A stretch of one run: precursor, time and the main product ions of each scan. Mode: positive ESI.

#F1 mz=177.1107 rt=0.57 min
81.074:47 85.029:39 95.084:39 97.063:306 120.025:51 123.041:37 123.081:103 141.091:999 159.065:63 159.102:110

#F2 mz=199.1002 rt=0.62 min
95.042:518 97.065:574 99.041:703 123.046:999 139.072:740 163.077:814 167.073:536 181.075:907 181.111:555 183.146:610

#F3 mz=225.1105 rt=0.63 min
99.044:49 121.066:41 132.078:49 137.024:43 151.074:48 163.028:46 183.038:43 207.094:49 217.072:48 225.110:999

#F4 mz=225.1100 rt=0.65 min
115.041:63 115.079:63 125.035:63 126.044:55 131.002:59 135.035:63 152.065:55 179.126:55 194.072:67 225.111:999

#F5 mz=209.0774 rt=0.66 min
88.990:85 139.070:89 145.083:112 148.081:99 165.060:89 191.141:108 198.967:92 202.040:76 207.144:76 209.078:999

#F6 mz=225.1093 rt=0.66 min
109.100:82 114.045:70 167.068:109 178.087:63 181.148:63 201.044:63 205.039:72 209.088:61 221.045:61 225.108:999

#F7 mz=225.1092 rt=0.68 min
97.063:112 135.077:75 137.099:80 145.069:109 164.105:85 181.051:94 191.042:104 206.074:412 214.067:97 225.110:999

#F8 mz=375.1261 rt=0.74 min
168.030:107 177.049:104 199.061:133 213.070:142 221.057:111 242.111:117 247.055:126 357.142:114 357.168:111 375.126:999

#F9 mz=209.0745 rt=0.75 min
137.093:78 141.023:147 143.104:69 151.077:66 151.115:105 167.067:132 177.054:96 177.090:108 199.085:87 209.078:999

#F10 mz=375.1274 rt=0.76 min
172.936:79 183.098:134 199.062:77 213.042:77 213.108:215 231.049:73 293.106:86 303.097:96 357.169:73 375.128:999

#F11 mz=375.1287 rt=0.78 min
84.043:61 133.062:63 139.035:69 212.070:78 213.074:74 259.086:109 298.176:63 373.111:67 373.139:69 375.126:999

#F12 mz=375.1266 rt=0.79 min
183.096:109 209.062:61 213.110:78 249.064:49 284.117:50 295.124:52 302.034:53 309.113:57 315.081:53 375.126:999
